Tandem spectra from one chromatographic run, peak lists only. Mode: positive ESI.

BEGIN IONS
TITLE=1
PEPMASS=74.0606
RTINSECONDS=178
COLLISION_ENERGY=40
56.0500 37
56.9653 19
57.0341 38
62.0243 212
62.5251 39
63.0230 28
71.0296 579
71.5303 101
72.0280 76
74.0605 999
END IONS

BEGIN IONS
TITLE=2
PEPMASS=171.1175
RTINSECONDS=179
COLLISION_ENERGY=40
69.9835 312
70.9801 333
86.9930 238
87.9939 462
88.9904 449
106.0044 382
107.0010 339
125.1122 999
129.0205 301
130.0170 246
END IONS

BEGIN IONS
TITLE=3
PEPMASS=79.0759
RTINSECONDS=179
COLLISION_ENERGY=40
51.0236 70
53.0028 262
53.0391 999
56.9653 177
60.9869 78
61.0108 124
63.9980 310
77.0390 193
END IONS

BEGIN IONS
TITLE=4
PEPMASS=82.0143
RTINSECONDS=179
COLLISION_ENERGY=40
55.0547 127
62.0243 489
71.0295 999
82.0141 122
END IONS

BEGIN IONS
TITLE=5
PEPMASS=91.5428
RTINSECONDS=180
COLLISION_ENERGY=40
56.9654 73
65.0391 380
71.0296 172
72.9374 117
73.0473 999
80.0364 53
82.0138 186
END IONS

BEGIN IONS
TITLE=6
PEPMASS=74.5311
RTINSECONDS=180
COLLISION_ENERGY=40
56.0500 328
56.9656 172
57.0341 460
58.0290 170
62.5249 331
63.0233 275
71.0294 211
71.5300 999
72.0281 727
72.3719 86
END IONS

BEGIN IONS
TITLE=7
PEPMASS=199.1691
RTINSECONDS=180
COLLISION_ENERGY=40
118.0651 110
119.0729 108
154.0415 999
END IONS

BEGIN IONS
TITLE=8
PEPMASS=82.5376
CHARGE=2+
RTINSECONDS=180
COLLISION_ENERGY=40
55.0548 199
62.0243 520
62.5250 84
63.0230 68
71.0295 999
71.5302 177
72.0281 126
80.0348 39
100.0245 111
END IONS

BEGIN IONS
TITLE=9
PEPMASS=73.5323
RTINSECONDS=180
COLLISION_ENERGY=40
55.0549 294
56.0501 87
57.0340 43
61.0108 134
62.0244 404
62.5249 54
62.9903 45
71.0295 999
71.5300 184
72.0285 111
END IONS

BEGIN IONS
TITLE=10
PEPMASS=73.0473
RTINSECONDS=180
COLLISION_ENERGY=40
55.0548 271
56.0500 51
61.0110 145
62.0244 369
62.5252 53
62.9903 37
71.0295 999
71.5302 107
73.0472 535
END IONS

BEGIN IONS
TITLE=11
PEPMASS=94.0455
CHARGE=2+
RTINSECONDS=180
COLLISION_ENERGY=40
62.0243 482
62.5250 74
63.0231 58
71.0296 999
71.5302 186
72.0282 127
80.0350 39
82.0141 75
100.0248 60
END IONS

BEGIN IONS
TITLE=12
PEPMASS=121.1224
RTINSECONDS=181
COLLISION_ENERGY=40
65.0393 765
91.0549 364
93.0705 793
95.0496 335
100.9659 299
103.0544 485
104.0587 999
105.0702 399
107.0723 403
END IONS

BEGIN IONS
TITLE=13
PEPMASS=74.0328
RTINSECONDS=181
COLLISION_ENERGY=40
56.0501 61
57.0340 61
62.0243 382
62.5251 80
63.0231 52
71.0296 999
71.5303 197
72.0283 136
END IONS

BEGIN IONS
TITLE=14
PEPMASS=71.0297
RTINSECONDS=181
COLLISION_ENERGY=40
50.3465 43
53.0030 57
55.0185 46
55.0548 667
57.0579 215
62.0243 319
71.0296 999
END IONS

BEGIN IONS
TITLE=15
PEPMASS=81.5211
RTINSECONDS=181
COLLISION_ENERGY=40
53.0391 30
62.0243 480
71.0296 999
79.0547 107
END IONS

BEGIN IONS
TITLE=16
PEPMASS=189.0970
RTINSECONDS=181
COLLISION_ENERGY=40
68.9826 490
86.9931 999
87.9939 120
105.0035 993
106.0043 120
119.0685 59
123.0130 82
147.0471 337
148.0503 69
165.0613 77
END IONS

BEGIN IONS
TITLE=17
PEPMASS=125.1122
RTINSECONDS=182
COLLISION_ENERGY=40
84.0115 47
84.9601 626
98.1009 45
102.0219 120
105.0670 51
106.0728 144
107.0796 145
108.0442 78
108.0841 55
125.1122 999
END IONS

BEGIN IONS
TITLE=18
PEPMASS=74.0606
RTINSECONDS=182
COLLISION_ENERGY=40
56.0499 43
57.0342 50
62.0243 270
62.5252 38
63.0231 39
71.0296 600
71.5299 112
72.0281 97
74.0605 999
END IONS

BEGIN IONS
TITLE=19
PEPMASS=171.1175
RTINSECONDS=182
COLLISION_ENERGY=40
69.9834 381
70.9801 336
86.9931 268
87.9939 571
88.9906 494
106.0045 441
107.0008 413
125.1122 999
129.0206 293
130.0169 277
END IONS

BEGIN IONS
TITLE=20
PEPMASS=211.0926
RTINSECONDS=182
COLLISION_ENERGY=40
51.9149 301
68.9828 556
70.0656 745
75.9471 295
86.9930 554
105.0046 519
110.0088 380
128.0200 999
147.0511 567
177.9343 243
END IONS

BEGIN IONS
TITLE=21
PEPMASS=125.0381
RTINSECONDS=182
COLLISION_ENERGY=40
84.0119 78
84.9599 999
97.0954 99
98.1012 62
102.0220 116
105.0665 69
106.0733 319
107.0794 197
108.0438 77
120.0330 73
END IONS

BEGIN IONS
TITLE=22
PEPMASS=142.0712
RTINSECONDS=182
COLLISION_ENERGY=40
56.9427 687
58.0661 171
58.9983 603
60.9509 262
72.9381 278
82.0143 232
100.0248 290
113.9636 999
117.0406 293
119.9881 320
END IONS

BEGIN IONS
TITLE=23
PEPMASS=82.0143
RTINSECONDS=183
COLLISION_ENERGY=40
55.0548 129
62.0243 454
71.0296 999
80.0348 40
82.0142 130
END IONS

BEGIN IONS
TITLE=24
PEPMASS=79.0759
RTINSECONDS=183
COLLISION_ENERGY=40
51.0238 130
53.0028 245
53.0392 999
56.3263 53
56.9652 205
60.9865 74
61.0111 138
63.9982 287
77.0395 153
END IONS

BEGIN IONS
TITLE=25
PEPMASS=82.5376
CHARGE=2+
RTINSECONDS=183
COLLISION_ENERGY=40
55.0548 167
62.0243 570
62.5251 99
63.0230 64
71.0296 999
71.5302 193
72.0283 146
100.0246 108
END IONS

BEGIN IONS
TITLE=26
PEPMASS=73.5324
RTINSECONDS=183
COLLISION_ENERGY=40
55.0548 220
56.0499 54
57.0343 34
61.0110 93
62.0243 394
62.5249 62
63.0233 45
71.0296 999
71.5303 171
72.0282 124
END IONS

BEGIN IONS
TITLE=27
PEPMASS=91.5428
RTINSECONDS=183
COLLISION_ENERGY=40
56.9653 84
65.0389 282
66.0221 92
71.0296 170
72.9375 128
73.0472 999
80.0364 44
82.0143 267
END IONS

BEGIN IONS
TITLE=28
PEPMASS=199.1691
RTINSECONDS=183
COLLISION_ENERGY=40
118.0652 106
119.0730 102
154.0416 999
END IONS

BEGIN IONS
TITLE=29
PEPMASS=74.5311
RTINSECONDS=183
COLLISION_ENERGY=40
56.0501 356
56.9654 139
57.0341 568
58.0292 213
62.5249 513
63.0232 384
71.5303 953
72.0283 999
END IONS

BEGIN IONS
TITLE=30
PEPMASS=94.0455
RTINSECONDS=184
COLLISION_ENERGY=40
62.0243 383
63.0231 52
71.0296 999
72.0282 137
80.0348 44
82.0142 70
END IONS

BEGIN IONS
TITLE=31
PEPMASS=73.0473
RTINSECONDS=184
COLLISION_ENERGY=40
55.0548 309
56.0500 42
56.0578 35
61.0107 130
62.0243 380
62.5249 49
71.0296 999
71.5300 113
73.0473 561
END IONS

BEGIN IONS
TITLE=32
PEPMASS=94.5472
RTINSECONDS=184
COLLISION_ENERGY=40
62.0243 438
63.0231 73
67.0547 33
71.0295 999
72.0283 182
82.0142 74
END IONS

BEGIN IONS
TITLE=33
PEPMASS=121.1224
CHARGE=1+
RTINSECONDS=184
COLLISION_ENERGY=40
65.0393 655
91.0546 601
93.0697 650
95.0492 417
103.0554 335
104.0577 999
105.0704 328
107.0278 306
END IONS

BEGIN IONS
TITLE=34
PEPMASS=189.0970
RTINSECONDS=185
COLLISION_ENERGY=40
68.9826 536
69.9834 63
86.9930 999
87.9938 131
105.0034 763
106.0042 113
119.0687 54
147.0480 369
148.0511 65
165.0628 61
END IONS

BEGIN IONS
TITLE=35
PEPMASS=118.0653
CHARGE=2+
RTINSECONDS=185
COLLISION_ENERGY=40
58.0655 77
58.9540 30
59.0735 92
65.0394 22
72.0812 182
91.0545 663
109.0635 21
118.0652 999
END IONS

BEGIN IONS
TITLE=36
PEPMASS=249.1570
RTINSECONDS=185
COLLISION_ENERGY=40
117.0692 63
118.0784 158
133.0645 138
137.0448 43
150.0665 119
160.1227 58
161.0959 774
162.0991 67
176.1184 105
249.1554 999
END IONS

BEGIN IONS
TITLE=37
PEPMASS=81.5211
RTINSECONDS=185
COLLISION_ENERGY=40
62.0243 525
71.0295 999
79.0546 97
END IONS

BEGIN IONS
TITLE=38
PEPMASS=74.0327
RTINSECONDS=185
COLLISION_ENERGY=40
56.0501 60
57.0341 77
62.0244 390
62.5251 54
63.0231 32
71.0296 999
71.5302 196
72.0282 143
END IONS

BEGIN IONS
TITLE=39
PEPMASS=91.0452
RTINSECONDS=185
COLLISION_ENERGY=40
56.9654 449
65.0393 232
70.0134 46
71.0295 119
72.0287 47
72.9374 123
73.0473 999
75.0254 44
79.0184 81
82.0139 211
END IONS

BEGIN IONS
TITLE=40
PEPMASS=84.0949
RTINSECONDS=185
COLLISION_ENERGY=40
53.0028 32
56.0502 75
56.0580 58
56.9655 34
63.0230 415
72.0283 999
81.0337 41
END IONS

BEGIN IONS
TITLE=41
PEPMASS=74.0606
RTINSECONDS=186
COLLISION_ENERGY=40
56.0501 37
57.0341 39
62.0243 246
62.5248 46
63.0229 45
71.0296 638
71.5301 97
72.0281 95
74.0605 999
END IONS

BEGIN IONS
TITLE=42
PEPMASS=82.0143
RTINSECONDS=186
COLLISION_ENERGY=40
55.0548 113
62.0243 523
71.0296 999
80.0348 33
82.0142 130
END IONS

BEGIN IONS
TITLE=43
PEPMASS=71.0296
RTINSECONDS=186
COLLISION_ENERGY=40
53.0025 124
55.0547 666
57.0579 183
62.0244 419
62.5251 73
71.0295 999
END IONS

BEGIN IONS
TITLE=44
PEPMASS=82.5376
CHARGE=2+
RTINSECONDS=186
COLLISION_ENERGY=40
55.0548 172
62.0243 564
62.5249 94
63.0230 73
71.0296 999
71.5302 180
72.0282 143
80.0348 34
100.0246 116
END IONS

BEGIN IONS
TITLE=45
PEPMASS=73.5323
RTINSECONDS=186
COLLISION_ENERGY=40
55.0549 229
56.0497 51
61.0110 102
62.0243 400
62.5246 62
62.9900 42
63.0230 60
71.0296 999
71.5302 162
72.0284 112
END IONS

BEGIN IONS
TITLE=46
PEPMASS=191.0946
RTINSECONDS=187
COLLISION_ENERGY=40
70.9801 541
88.9903 999
105.0691 113
105.9641 154
107.0010 876
128.0195 287
133.0659 118
149.0230 255
149.0488 392
167.0573 114
END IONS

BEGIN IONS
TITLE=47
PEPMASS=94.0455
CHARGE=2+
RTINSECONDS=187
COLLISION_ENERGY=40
62.0243 364
62.5249 57
63.0230 40
71.0296 999
71.5302 171
72.0283 130
80.0348 40
82.0142 52
100.0244 68
END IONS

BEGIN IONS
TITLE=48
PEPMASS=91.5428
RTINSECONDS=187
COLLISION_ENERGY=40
56.9652 71
58.9981 51
65.0392 246
71.0293 123
72.9375 119
73.0473 999
74.0470 80
80.0360 63
82.0142 222
83.0144 59
END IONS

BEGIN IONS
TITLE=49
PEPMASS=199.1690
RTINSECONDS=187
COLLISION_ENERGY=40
118.0652 107
119.0730 104
154.0416 999
END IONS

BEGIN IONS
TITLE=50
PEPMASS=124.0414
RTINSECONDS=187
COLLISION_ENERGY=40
81.0533 114
83.0155 149
84.0117 304
97.0946 136
100.0259 149
101.0254 321
102.0216 403
106.0729 452
107.0794 469
124.0391 999
END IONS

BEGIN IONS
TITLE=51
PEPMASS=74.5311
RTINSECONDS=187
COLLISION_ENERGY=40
56.0501 287
56.9653 138
57.0340 346
58.0293 92
62.5251 286
63.0231 259
68.7134 82
71.0295 117
71.5301 999
72.0284 744
END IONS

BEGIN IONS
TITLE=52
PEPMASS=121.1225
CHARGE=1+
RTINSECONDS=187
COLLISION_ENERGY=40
65.0391 836
91.0540 597
93.0700 999
95.0497 435
98.0214 571
104.0576 983
107.0735 606
END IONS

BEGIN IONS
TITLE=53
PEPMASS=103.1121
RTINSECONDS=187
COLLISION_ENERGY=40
58.0660 81
60.0815 115
61.0846 58
62.0244 306
71.0296 999
80.0357 55
82.0144 273
84.9602 88
95.0493 91
100.0247 286
END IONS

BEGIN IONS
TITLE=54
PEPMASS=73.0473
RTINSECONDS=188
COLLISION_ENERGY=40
55.0548 280
56.0500 52
61.0108 102
62.0243 433
62.5248 35
71.0296 999
71.5302 138
73.0472 420
END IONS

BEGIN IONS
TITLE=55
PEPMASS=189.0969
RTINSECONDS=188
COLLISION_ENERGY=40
68.9826 469
69.9834 59
86.9931 999
87.9939 127
105.0034 889
106.0041 116
123.0135 63
147.0485 336
148.0516 64
165.0602 63
END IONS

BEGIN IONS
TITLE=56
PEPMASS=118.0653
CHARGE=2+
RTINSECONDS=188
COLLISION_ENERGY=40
55.0552 34
58.0657 151
58.9541 35
59.0734 141
72.0813 195
91.0545 996
118.0654 999
END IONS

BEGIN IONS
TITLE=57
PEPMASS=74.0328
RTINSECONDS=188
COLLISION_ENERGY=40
56.0500 71
57.0340 49
62.0244 356
62.5251 72
63.0231 44
71.0296 999
71.5301 198
72.0284 162
END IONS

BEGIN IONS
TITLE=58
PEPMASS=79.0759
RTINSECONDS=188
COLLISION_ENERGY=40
51.0235 59
53.0028 150
53.0392 999
56.9654 133
61.0112 99
63.9983 235
77.0391 169
END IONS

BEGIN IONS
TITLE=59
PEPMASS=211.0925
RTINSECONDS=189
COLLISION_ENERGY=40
57.0696 270
68.9827 744
70.0654 785
82.0152 401
86.9933 964
105.0033 370
110.0093 447
128.0192 999
147.0504 722
170.0667 311
END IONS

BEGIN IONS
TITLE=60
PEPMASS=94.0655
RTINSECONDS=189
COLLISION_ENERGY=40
62.0243 465
63.0230 51
71.0295 999
72.0282 143
80.0345 35
82.0141 78
94.0653 104
END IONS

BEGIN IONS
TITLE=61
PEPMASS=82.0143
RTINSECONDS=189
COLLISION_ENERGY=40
55.0548 124
62.0243 494
71.0296 999
80.0348 36
82.0141 139
END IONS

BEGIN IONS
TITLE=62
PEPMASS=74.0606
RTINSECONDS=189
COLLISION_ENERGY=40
56.0501 41
57.0341 49
58.0294 21
62.0243 240
62.5250 49
63.0232 33
71.0295 679
71.5300 118
72.0283 83
74.0605 999
END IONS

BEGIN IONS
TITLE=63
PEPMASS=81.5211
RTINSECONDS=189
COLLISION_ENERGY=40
62.0243 485
71.0296 999
79.0547 95
END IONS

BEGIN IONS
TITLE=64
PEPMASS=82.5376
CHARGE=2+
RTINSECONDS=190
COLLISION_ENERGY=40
55.0548 165
62.0243 542
62.5249 95
63.0230 61
71.0295 999
71.5302 184
72.0282 139
80.0348 35
100.0245 118
END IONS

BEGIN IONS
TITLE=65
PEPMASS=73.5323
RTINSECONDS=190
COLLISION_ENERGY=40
55.0547 217
56.0501 46
57.0345 30
61.0110 81
62.0243 373
62.5249 55
71.0296 999
71.5302 174
72.0284 115
END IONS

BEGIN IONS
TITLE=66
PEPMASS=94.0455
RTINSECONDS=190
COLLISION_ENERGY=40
62.0243 373
63.0230 48
71.0296 999
72.0283 134
80.0348 44
82.0142 57
END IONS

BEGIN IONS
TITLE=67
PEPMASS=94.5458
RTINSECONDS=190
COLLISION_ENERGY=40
62.0243 450
63.0229 86
71.0295 999
72.0281 180
80.0347 37
82.0141 85
END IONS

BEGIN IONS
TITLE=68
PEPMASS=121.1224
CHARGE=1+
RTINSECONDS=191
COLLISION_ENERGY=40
65.0393 450
79.0549 545
91.0537 463
93.0332 467
93.0702 989
104.0577 999
107.0735 551
END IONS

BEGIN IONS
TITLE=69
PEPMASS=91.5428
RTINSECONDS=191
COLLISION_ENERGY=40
56.9653 108
62.0243 78
65.0393 312
71.0295 180
72.0279 45
72.9371 136
73.0472 999
82.0139 206
END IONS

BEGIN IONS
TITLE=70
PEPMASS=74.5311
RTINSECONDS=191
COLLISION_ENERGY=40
52.6117 75
56.0501 295
56.9654 108
57.0339 360
58.0294 117
62.5251 289
63.0232 248
71.0293 99
71.5301 999
72.0283 862
END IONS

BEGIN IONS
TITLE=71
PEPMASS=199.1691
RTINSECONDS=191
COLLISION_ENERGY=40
118.0651 112
119.0729 105
154.0415 999
END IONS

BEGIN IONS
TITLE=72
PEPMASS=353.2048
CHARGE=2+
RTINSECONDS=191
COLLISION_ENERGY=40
69.0703 182
70.0655 324
86.0967 999
114.0912 144
120.0807 974
166.0864 448
223.1074 145
224.1269 209
336.2265 545
353.2076 582
END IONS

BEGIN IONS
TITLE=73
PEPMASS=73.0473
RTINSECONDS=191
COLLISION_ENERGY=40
55.0548 269
56.0499 40
61.0108 101
62.0243 384
62.5249 45
71.0295 999
71.5304 136
73.0472 441
END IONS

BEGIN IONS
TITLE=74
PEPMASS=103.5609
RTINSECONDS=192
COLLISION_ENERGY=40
53.0394 81
58.0659 110
62.0243 365
71.0295 999
72.0287 75
77.0391 89
80.0357 68
82.0141 196
95.0499 132
100.0248 312
END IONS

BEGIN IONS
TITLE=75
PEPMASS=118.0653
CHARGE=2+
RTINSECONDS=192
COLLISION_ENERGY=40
58.0660 145
58.9541 48
59.0736 168
72.0812 275
79.0546 31
91.0545 999
118.0655 944
END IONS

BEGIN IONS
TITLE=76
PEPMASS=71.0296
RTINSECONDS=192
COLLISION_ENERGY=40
53.0027 69
53.0389 47
54.0345 44
55.0549 644
57.0577 134
60.1585 40
62.0244 472
63.0224 41
65.9492 39
71.0296 999
END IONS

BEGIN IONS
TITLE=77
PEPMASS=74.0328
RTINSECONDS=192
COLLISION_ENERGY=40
56.0501 59
57.0341 53
62.0243 373
62.5249 74
63.0232 57
71.0295 999
71.5301 184
72.0283 158
END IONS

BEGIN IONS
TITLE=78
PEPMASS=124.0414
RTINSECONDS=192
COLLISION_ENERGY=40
80.0495 217
81.0537 224
83.0154 232
84.0121 479
101.0258 610
102.0227 446
105.0677 206
106.0734 667
107.0805 529
124.0388 999
END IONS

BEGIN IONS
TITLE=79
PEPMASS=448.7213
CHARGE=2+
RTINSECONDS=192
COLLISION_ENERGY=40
70.0656 253
84.0809 65
87.0446 78
120.0807 999
121.0841 82
177.1015 70
205.0984 66
397.2076 173
397.7063 62
448.7261 183
END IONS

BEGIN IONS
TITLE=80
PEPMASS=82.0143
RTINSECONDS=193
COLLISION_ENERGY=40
55.0548 132
62.0243 538
71.0296 999
80.0348 33
82.0141 135
END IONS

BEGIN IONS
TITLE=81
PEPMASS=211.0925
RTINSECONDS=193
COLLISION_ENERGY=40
61.0225 197
68.9826 353
70.0655 592
86.9934 834
105.0032 301
110.0093 424
128.0188 999
147.0508 629
165.0639 234
END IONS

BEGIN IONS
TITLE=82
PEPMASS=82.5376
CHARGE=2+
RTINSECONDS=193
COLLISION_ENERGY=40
55.0548 145
62.0243 485
62.5250 80
63.0229 59
71.0295 999
71.5301 183
72.0282 131
80.0346 36
100.0245 115
END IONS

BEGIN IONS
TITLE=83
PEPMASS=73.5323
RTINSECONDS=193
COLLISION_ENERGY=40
55.0548 218
56.0497 70
61.0111 88
62.0243 474
62.5248 71
63.0231 50
71.0296 999
71.5303 182
72.0282 146
END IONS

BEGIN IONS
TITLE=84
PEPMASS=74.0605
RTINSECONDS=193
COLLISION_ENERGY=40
56.0501 30
57.0341 47
62.0243 289
62.5248 47
63.0232 36
71.0296 756
71.5301 145
72.0284 105
74.0605 999
END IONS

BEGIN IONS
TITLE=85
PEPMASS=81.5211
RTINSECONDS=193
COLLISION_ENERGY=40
62.0243 498
71.0295 999
79.0547 103
END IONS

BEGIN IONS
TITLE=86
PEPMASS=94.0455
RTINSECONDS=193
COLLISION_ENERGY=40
62.0243 378
63.0230 50
71.0296 999
72.0282 137
80.0348 40
82.0142 68
END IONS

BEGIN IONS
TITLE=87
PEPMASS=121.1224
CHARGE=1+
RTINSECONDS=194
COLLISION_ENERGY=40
65.0390 839
79.0550 533
91.0550 524
93.0703 999
103.0547 374
104.0582 906
105.0697 555
107.0725 588
END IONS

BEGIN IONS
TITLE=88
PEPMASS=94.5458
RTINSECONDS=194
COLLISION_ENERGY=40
62.0244 492
63.0230 81
71.0296 999
72.0283 185
80.0347 40
82.0142 87
END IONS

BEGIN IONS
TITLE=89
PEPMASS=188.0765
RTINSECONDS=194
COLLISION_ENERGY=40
68.9826 538
86.9930 999
105.0035 781
118.0650 246
128.0196 103
144.0803 100
146.0596 555
147.0493 357
165.0629 65
170.0605 58
END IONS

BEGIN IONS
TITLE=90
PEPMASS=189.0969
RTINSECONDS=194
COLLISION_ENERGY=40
68.9826 482
69.9837 51
86.9930 999
87.9937 131
105.0033 908
106.0046 89
123.0136 74
147.0490 355
148.0520 64
165.0608 76
END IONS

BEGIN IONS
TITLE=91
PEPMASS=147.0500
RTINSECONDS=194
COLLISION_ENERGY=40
80.0826 294
86.9927 999
91.0541 452
105.0030 648
119.0866 317
END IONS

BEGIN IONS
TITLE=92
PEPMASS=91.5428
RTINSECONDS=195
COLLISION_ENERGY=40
56.9651 111
65.0391 177
70.9982 56
71.0297 119
72.9372 128
73.0473 999
74.0473 63
80.0357 59
82.0142 245
84.0110 57
END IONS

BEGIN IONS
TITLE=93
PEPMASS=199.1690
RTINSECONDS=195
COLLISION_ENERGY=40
118.0652 101
119.0730 99
154.0416 999
END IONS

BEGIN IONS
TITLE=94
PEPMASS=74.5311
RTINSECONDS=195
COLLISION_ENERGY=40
56.0500 286
56.9654 173
57.0341 330
58.0292 174
62.5247 422
63.0228 415
71.0294 197
71.5301 999
72.0283 850
END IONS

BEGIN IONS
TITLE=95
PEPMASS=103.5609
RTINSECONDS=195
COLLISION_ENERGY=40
58.0658 100
60.0813 64
62.0242 332
71.0295 999
72.0282 157
82.0142 303
84.9599 101
100.0244 278
101.0247 50
102.0233 62
END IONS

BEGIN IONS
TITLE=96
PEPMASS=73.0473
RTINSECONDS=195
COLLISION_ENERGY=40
55.0548 200
56.0499 45
61.0109 91
62.0242 349
62.5248 63
71.0296 999
71.5302 149
73.0473 420
END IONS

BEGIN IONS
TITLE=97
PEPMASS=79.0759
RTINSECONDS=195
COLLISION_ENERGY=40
51.0237 93
53.0027 288
53.0391 999
56.9654 170
60.9871 71
61.0110 157
63.9983 338
75.0255 71
77.0389 180
END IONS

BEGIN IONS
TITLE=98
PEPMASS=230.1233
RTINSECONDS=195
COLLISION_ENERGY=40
68.9825 380
70.0651 448
72.0816 504
86.0968 352
86.9931 944
105.0031 636
128.0189 325
147.0506 999
END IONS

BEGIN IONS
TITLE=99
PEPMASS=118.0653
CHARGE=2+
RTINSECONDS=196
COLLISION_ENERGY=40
55.0548 35
58.0656 147
58.9540 41
58.9984 35
59.0735 192
72.0813 280
91.0546 999
109.7588 31
118.0656 689
END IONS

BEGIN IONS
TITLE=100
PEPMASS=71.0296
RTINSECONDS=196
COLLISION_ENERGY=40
53.0030 71
53.0397 37
55.0185 43
55.0548 564
57.0582 156
60.5172 36
62.0242 350
63.0232 52
71.0296 999
END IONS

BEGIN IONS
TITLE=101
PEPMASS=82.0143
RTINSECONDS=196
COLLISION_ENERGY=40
55.0548 120
62.0243 532
71.0296 999
80.0347 35
82.0142 135
END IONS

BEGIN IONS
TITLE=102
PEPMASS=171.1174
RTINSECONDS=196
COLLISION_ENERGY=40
69.9834 519
70.9801 498
86.9931 331
87.9939 790
88.9904 657
106.0045 588
107.0007 546
125.1120 999
129.0205 445
130.0167 398
END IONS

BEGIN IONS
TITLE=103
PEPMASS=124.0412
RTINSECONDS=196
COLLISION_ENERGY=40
69.0337 215
81.0539 117
83.0151 292
84.0112 285
97.0944 158
101.0253 421
102.0219 470
106.0731 459
107.0795 367
124.0388 999
END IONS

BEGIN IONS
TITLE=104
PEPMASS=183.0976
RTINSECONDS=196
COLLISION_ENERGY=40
56.9430 53
72.9378 40
77.0392 52
95.0492 46
97.9691 56
100.0243 36
105.0336 999
106.0368 72
113.9638 243
141.9582 76
END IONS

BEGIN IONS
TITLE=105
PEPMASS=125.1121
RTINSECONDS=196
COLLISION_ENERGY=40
84.0116 70
84.9600 602
102.0222 172
102.9703 40
106.0732 139
107.0785 178
108.0446 73
125.1123 999
END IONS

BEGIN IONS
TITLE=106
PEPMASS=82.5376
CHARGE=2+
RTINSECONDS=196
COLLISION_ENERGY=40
55.0548 154
62.0243 476
62.5250 86
63.0229 51
71.0295 999
71.5302 177
72.0282 134
80.0348 34
100.0245 109
END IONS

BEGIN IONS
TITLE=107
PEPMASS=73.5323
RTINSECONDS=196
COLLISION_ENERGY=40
55.0547 196
56.0500 49
61.0108 100
62.0243 364
62.5249 56
71.0295 999
71.5301 136
72.0282 104
END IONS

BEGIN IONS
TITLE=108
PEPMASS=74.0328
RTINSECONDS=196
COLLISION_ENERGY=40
56.0500 56
57.0340 54
62.0243 379
62.5249 41
63.0233 39
71.0296 999
71.5303 186
72.0281 144
END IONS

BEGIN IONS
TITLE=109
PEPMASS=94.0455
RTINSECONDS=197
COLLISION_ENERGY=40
62.0243 416
63.0230 56
71.0295 999
72.0282 148
80.0348 40
82.0141 66
END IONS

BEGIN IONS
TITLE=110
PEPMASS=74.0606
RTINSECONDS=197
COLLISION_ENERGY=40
56.0500 41
57.0341 43
62.0243 292
62.5251 44
63.0231 39
71.0295 735
71.5302 142
72.0281 114
74.0605 999
END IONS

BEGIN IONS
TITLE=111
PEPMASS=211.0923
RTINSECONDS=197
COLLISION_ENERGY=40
68.9825 751
70.0656 459
82.0140 305
86.9931 647
91.0546 314
100.0251 288
105.0031 495
110.0086 540
128.0188 999
147.0507 644
END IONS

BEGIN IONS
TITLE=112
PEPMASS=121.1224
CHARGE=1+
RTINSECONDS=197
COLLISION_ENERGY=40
65.0393 682
93.0705 877
104.0579 999
105.0699 516
107.0270 452
END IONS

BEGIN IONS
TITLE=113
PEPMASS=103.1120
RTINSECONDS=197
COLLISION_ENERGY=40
58.0659 93
60.0815 83
62.0244 334
71.0296 999
77.0389 54
80.0362 92
82.0142 288
84.9602 71
95.0492 49
100.0246 292
END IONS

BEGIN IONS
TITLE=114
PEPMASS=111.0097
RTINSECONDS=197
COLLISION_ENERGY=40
69.0706 467
69.9834 999
70.9800 929
83.0151 482
84.0115 405
87.9940 809
88.9907 738
101.0252 520
102.0220 486
107.0005 500
END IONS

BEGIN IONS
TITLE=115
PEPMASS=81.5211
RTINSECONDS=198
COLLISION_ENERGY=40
62.0243 466
71.0295 999
79.0546 94
END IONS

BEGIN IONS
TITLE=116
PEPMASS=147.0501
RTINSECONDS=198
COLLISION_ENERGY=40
86.9930 999
91.0544 619
105.0042 471
105.0696 363
119.0850 360
130.0878 498
END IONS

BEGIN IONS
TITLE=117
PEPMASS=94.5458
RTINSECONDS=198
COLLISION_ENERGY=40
62.0243 479
63.0231 86
71.0296 999
72.0282 182
80.0348 36
82.0142 85
END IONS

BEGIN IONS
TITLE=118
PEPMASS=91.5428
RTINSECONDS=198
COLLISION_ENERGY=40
56.9652 44
65.0393 219
70.9981 47
71.0294 109
72.9372 119
73.0473 999
74.0468 48
80.0354 44
82.0141 241
END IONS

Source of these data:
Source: Homo sapiens
Instrument: Thermo Orbitrap Exploris 120
Method: positive ion mode, C18
Material: whole blood
Sample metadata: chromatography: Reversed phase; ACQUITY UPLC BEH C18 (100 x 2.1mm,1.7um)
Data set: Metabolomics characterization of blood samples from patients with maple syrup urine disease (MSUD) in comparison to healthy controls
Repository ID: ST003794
